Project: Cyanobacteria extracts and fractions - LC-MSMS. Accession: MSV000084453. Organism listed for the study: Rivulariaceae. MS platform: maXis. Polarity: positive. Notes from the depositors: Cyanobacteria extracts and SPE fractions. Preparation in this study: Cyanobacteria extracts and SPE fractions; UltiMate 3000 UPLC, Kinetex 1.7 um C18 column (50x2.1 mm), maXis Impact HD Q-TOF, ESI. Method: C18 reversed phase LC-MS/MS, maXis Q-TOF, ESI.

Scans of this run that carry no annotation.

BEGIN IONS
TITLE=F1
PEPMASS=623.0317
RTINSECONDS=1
623.032 100
559.018 4
558.015 27
541.008 9
540.004 84
477.985 31
475.990 19
457.978 6
455.983 15
415.967 12
413.971 11
395.958 4
393.964 20
351.952 6
331.944 8
329.949 4
290.916 4
289.932 6
END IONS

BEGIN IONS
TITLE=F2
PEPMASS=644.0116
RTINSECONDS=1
644.016 100
622.028 5
602.025 13
599.955 5
582.017 4
542.008 4
END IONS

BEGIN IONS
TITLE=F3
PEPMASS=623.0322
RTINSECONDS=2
623.032 100
558.015 28
541.006 10
540.004 85
477.985 33
475.990 20
457.978 6
455.983 16
415.965 12
413.971 10
393.964 19
353.948 4
351.952 7
331.944 10
329.947 4
290.915 4
289.931 5
125.967 4
END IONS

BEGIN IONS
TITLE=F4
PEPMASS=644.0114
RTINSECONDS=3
644.009 100
603.020 7
602.026 21
455.982 4
245.930 3
END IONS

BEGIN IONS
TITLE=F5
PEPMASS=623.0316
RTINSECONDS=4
623.032 100
558.014 29
541.006 10
540.004 85
478.981 4
477.985 31
475.990 21
457.978 4
455.983 15
415.967 13
413.971 10
393.964 17
353.945 4
351.950 9
331.943 10
289.930 5
269.925 4
END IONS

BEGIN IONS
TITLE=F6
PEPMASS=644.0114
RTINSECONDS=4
644.011 100
622.032 7
603.025 5
602.026 20
582.006 9
517.999 6
454.816 6
440.842 5
398.824 6
341.200 6
327.203 5
END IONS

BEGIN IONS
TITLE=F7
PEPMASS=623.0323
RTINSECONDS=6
623.032 100
558.015 28
541.006 10
540.004 83
478.982 4
477.985 29
475.990 18
457.979 5
455.982 16
415.966 11
413.971 12
393.963 16
391.967 4
373.956 4
353.946 4
351.950 8
333.940 4
331.943 8
291.927 4
289.931 6
END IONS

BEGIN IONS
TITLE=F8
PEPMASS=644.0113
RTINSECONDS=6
644.010 100
622.036 12
603.020 6
602.024 14
582.016 6
476.418 5
454.817 5
430.029 5
388.845 5
327.216 9
END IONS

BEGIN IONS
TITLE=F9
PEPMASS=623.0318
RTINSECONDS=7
623.032 100
558.015 27
541.008 9
540.004 73
477.986 29
475.989 16
457.979 4
455.983 11
415.967 8
413.968 9
393.963 13
353.947 4
351.950 6
331.944 8
289.932 5
END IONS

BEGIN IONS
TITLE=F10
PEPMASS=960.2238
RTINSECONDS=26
645.011 13
644.010 100
357.198 5
342.200 7
341.199 15
340.185 11
339.183 39
END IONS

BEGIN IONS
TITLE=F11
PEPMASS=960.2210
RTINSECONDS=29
645.018 10
644.013 100
427.375 4
358.203 5
357.194 12
343.210 6
342.203 4
341.198 26
340.186 17
339.184 45
END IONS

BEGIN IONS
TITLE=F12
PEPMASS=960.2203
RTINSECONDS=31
815.674 4
646.009 6
645.015 13
644.013 100
358.198 8
357.191 12
342.205 4
341.197 27
340.188 17
339.278 4
339.183 64
END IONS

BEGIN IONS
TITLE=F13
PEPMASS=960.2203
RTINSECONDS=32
795.295 3
646.016 3
645.020 13
644.081 3
644.012 100
622.026 5
358.199 3
357.196 9
343.209 6
342.203 10
341.197 20
340.187 8
339.183 64
END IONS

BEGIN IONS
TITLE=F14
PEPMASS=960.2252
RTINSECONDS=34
646.009 8
645.015 24
644.011 100
622.030 13
357.197 11
342.199 5
341.201 28
340.185 13
339.183 62
END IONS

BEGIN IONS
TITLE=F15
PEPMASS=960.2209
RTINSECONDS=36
836.776 3
645.019 13
644.010 100
622.044 4
357.198 9
343.215 5
343.155 4
342.201 5
341.199 24
340.183 9
339.182 51
335.156 3
END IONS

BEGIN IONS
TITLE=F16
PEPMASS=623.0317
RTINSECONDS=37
623.032 100
558.016 29
541.006 10
540.004 87
478.983 4
477.985 33
475.990 21
457.979 5
455.983 19
415.966 12
413.971 12
393.964 20
373.957 4
351.951 8
333.939 4
331.944 9
289.932 5
269.923 4
END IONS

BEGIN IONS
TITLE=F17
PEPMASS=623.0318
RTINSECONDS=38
623.031 100
558.015 27
541.007 9
540.004 82
477.985 31
475.990 17
457.978 5
455.983 15
415.966 12
413.970 10
395.960 4
393.963 18
353.948 4
351.951 7
333.940 4
331.944 8
289.932 5
269.923 4
END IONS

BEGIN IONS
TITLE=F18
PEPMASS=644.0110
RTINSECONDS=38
644.010 100
622.029 7
619.947 6
602.025 18
523.841 6
520.173 5
503.147 6
432.897 5
327.176 6
325.204 5
END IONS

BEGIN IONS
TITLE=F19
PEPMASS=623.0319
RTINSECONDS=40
623.032 100
558.014 27
541.006 11
540.004 90
477.985 32
475.990 16
457.978 5
455.983 16
415.966 13
413.970 11
395.958 4
393.964 20
373.953 5
351.950 7
331.943 10
289.932 5
END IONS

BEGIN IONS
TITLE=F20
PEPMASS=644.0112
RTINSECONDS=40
644.013 100
602.019 25
582.018 5
325.211 6
267.205 5
END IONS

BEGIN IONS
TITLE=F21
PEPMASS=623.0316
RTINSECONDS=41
623.031 100
558.014 27
541.006 10
540.004 84
478.983 4
477.985 30
475.989 18
457.979 5
455.983 16
415.966 12
413.971 10
393.963 18
353.947 4
351.951 8
333.940 4
331.944 9
329.947 4
290.914 4
289.929 4
269.924 4
END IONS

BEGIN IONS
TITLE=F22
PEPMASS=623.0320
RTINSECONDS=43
623.032 100
559.018 4
558.015 29
541.007 8
540.004 81
477.985 33
475.989 14
457.979 5
455.982 16
415.967 10
413.970 11
393.964 18
351.951 7
331.945 8
289.932 5
269.923 4
END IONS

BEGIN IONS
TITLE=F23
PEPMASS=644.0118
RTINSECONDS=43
644.008 100
623.022 5
622.029 7
603.022 8
602.022 28
562.017 8
END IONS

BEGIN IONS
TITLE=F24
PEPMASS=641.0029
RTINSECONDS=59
641.004 30
623.028 29
622.030 45
602.021 100
359.917 28
END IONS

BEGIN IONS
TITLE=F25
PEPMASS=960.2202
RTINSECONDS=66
645.013 17
644.011 100
358.196 3
357.194 14
343.209 6
341.198 27
340.180 8
339.184 54
END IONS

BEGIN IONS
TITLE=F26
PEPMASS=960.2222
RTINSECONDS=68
645.010 12
644.012 100
622.033 6
460.990 3
358.194 7
357.194 11
355.186 4
343.215 9
343.180 4
342.205 8
341.200 21
340.186 16
339.184 56
END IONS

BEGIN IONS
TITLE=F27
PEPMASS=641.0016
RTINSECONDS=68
641.005 16
622.019 45
602.024 100
288.913 15
END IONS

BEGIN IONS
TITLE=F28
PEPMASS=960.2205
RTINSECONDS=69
645.013 16
644.008 100
622.025 5
357.190 12
341.200 26
340.189 14
339.183 46
226.938 7
158.944 3
END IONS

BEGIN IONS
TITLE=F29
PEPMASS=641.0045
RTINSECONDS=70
622.028 22
602.018 100
544.772 13
514.826 13
470.803 11
339.192 11
325.201 19
END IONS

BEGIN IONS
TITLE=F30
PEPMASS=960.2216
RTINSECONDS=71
646.024 6
645.018 16
644.014 100
587.804 4
425.193 4
357.195 12
343.219 6
342.200 5
341.199 28
340.189 20
339.184 59
337.167 4
END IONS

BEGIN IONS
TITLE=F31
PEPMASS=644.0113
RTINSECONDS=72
644.009 100
622.024 6
603.017 11
602.023 28
262.903 6
82.990 5
END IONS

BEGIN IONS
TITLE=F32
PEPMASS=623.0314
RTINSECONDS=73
623.032 100
558.015 24
541.006 8
540.004 77
477.985 30
475.990 16
457.978 4
455.983 13
415.966 11
413.969 8
393.963 15
351.951 7
331.943 8
289.932 5
END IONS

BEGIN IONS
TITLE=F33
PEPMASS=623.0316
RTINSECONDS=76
623.031 100
558.016 29
541.007 9
540.004 80
478.983 4
477.985 30
475.989 19
457.977 5
455.982 17
415.967 11
413.972 12
393.963 18
353.946 5
351.952 6
331.944 9
289.932 5
END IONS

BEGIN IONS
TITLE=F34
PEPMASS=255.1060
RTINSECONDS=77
255.106 100
238.872 4
217.018 4
213.056 68
194.924 4
176.924 6
158.905 4
151.052 6
151.009 3
133.008 3
130.975 8
127.012 6
121.075 4
84.930 7
END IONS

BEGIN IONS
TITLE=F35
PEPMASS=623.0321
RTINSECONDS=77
623.031 100
558.016 24
541.005 8
540.004 72
478.985 4
477.986 27
475.990 16
455.983 14
415.966 10
413.971 7
393.963 15
351.952 5
331.943 7
289.931 5
269.925 4
END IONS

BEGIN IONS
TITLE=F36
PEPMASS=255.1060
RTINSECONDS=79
255.105 100
214.060 6
213.915 2
213.055 47
142.984 3
127.011 4
100.961 4
98.957 4
97.965 2
84.929 6
END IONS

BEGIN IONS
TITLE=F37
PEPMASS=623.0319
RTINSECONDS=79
623.033 100
558.015 26
541.007 9
540.004 75
477.985 27
475.990 13
457.977 4
455.983 12
415.965 9
413.972 9
393.963 16
351.949 5
331.943 7
END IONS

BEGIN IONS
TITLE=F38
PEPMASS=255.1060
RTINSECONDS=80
255.106 100
232.905 5
225.965 5
214.059 12
213.056 49
179.003 5
158.906 10
130.979 6
130.910 6
127.012 10
END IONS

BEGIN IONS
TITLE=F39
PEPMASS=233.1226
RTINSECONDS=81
188.949 6
164.965 6
158.905 5
133.038 8
130.977 8
120.853 14
118.854 12
105.028 16
87.014 100
84.930 12
END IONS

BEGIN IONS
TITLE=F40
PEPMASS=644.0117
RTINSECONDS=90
644.011 100
622.027 14
603.041 6
602.024 39
586.758 5
566.846 5
542.010 5
540.001 6
517.997 9
373.957 6
325.207 6
321.016 5
END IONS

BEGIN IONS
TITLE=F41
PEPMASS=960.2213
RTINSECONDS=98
742.629 5
645.009 16
644.012 100
622.028 13
357.194 16
343.212 4
342.197 12
341.200 40
340.190 13
339.182 63
262.908 4
158.944 6
END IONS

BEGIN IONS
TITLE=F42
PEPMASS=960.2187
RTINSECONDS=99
776.301 3
646.006 5
645.006 16
644.010 100
622.028 7
476.950 4
357.196 8
342.204 4
341.198 24
340.184 11
339.184 55
END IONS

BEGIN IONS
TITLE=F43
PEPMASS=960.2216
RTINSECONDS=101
645.003 10
644.009 100
622.031 6
537.303 4
492.798 3
357.195 9
343.214 14
341.202 24
340.185 14
339.182 56
END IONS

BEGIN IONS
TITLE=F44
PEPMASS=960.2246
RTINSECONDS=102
646.024 4
645.014 11
644.011 100
636.782 4
622.033 6
441.894 4
357.193 8
343.218 7
341.198 29
340.185 17
339.273 6
339.184 49
337.169 4
END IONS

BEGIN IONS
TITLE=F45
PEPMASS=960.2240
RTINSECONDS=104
894.757 4
646.026 8
645.012 13
644.010 100
622.026 5
358.200 8
357.198 19
343.220 5
342.204 8
341.196 24
340.190 14
339.186 51
END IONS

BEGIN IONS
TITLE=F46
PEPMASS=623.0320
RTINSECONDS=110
623.031 100
559.014 4
558.015 29
541.005 10
540.004 83
478.984 4
477.985 35
475.991 19
457.980 5
455.981 15
415.965 12
413.970 12
393.964 18
353.948 4
351.951 7
331.944 11
289.931 6
END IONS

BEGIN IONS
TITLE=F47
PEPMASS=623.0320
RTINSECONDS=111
623.032 100
558.015 31
541.005 9
540.004 87
477.985 34
475.990 22
457.976 6
455.983 17
415.967 11
413.971 11
393.964 20
353.946 4
351.952 6
331.945 12
290.916 4
289.932 6
269.924 4
END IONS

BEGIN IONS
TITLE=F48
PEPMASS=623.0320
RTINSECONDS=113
623.032 100
558.015 29
541.009 11
540.004 84
478.985 4
477.985 32
475.990 18
457.979 5
455.983 18
415.966 12
413.972 11
395.958 4
393.963 20
373.958 4
353.948 4
351.952 7
333.939 4
331.943 10
289.931 6
269.925 4
END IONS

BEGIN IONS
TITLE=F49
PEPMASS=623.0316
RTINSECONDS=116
623.031 100
558.013 28
541.005 11
540.004 87
478.982 4
477.985 35
475.990 19
457.978 5
455.982 16
415.966 11
413.971 12
393.964 20
373.958 4
351.950 6
331.944 8
289.932 6
287.935 4
END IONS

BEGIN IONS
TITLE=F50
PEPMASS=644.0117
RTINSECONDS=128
644.008 100
622.024 11
602.022 33
540.001 7
422.494 6
329.164 7
END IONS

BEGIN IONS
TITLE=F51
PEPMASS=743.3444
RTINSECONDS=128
743.343 100
705.989 1
579.263 2
578.262 7
501.216 3
500.211 11
415.184 1
414.179 4
413.177 12
336.131 1
335.126 7
249.097 1
248.088 2
END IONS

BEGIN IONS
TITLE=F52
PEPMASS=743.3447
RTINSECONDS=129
743.345 100
579.265 3
578.262 7
502.218 1
501.216 4
500.213 13
415.183 1
414.181 5
413.177 18
336.130 2
335.127 8
248.090 2
END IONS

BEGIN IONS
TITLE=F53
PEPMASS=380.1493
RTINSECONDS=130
371.146 7
357.191 5
340.184 9
339.184 32
301.084 7
300.080 100
283.072 9
282.067 48
265.060 7
264.055 27
252.125 7
245.081 5
240.041 6
226.107 8
222.026 8
204.014 8
193.065 7
185.038 6
148.054 23
106.046 8
105.042 78
105.008 11
END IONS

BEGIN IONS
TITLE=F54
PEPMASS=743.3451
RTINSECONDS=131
743.345 100
579.266 3
578.262 8
502.221 1
501.217 4
500.212 12
415.184 1
414.180 5
413.177 17
336.130 2
335.126 9
248.090 3
END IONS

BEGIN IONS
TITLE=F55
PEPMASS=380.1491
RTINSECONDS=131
357.194 9
351.087 8
339.184 27
301.082 22
300.079 100
283.073 13
282.067 72
264.056 43
252.129 7
240.039 7
226.106 20
224.065 6
222.030 13
215.060 20
204.015 19
194.048 8
185.038 12
176.035 7
148.053 11
106.047 8
105.043 96
105.006 23
END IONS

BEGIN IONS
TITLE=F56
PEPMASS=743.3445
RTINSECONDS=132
743.345 100
579.267 3
578.262 7
502.221 1
501.214 4
500.213 12
415.179 1
414.181 4
413.177 16
336.132 1
335.127 7
248.090 3
END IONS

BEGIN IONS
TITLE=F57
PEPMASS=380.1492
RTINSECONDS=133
380.147 12
340.190 9
339.186 33
301.083 13
300.079 100
283.070 23
282.067 84
264.057 50
240.041 11
226.106 19
224.069 12
222.027 10
221.041 7
215.063 7
204.017 15
193.064 19
185.040 11
154.038 8
148.052 31
106.046 12
105.043 100
105.006 18
END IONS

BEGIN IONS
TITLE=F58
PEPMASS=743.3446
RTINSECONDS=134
743.345 100
580.263 1
579.265 4
578.261 8
501.216 5
500.213 14
415.185 1
414.181 5
413.177 20
337.135 1
336.129 2
335.127 9
249.093 1
248.088 2
END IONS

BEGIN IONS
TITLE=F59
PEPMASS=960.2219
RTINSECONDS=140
846.402 21
669.324 13
645.016 12
644.013 100
427.210 21
421.192 14
420.190 60
410.201 18
409.200 66
391.186 11
357.197 11
343.218 12
341.198 34
340.184 16
339.187 54
327.141 10
326.141 17
308.120 27
268.116 35
243.117 30
243.102 22
150.069 11
END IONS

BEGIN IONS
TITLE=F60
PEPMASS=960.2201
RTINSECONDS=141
847.423 14
846.409 20
669.329 9
645.010 17
644.013 100
503.220 12
427.210 8
420.186 35
410.204 13
409.202 55
391.186 9
357.203 12
342.203 12
341.195 35
340.191 17
339.183 76
326.156 24
308.116 19
268.115 49
243.117 19
243.099 18
215.102 11
END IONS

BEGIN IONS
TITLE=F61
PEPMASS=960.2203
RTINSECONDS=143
846.406 14
669.325 10
645.011 25
644.014 100
643.950 6
503.229 9
438.202 6
427.211 8
420.188 31
409.200 26
391.187 11
357.194 15
341.201 20
340.186 20
339.182 43
326.156 13
308.157 6
308.116 7
268.116 12
243.120 14
225.108 8
187.110 6
END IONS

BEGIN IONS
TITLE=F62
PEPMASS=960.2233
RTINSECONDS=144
847.412 6
846.410 9
645.017 16
644.013 100
420.185 13
410.206 5
409.199 16
391.190 8
358.197 7
357.196 8
341.198 32
340.186 17
339.185 59
326.163 5
326.140 4
308.157 5
268.117 6
261.111 6
243.118 10
226.074 7
225.105 7
150.068 5
END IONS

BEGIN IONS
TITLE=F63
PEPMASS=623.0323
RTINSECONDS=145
623.032 100
558.016 26
541.005 10
540.004 87
477.986 29
475.990 18
457.980 6
455.984 16
415.966 11
413.972 11
393.964 18
353.946 4
351.950 6
331.944 10
291.926 4
289.932 6
END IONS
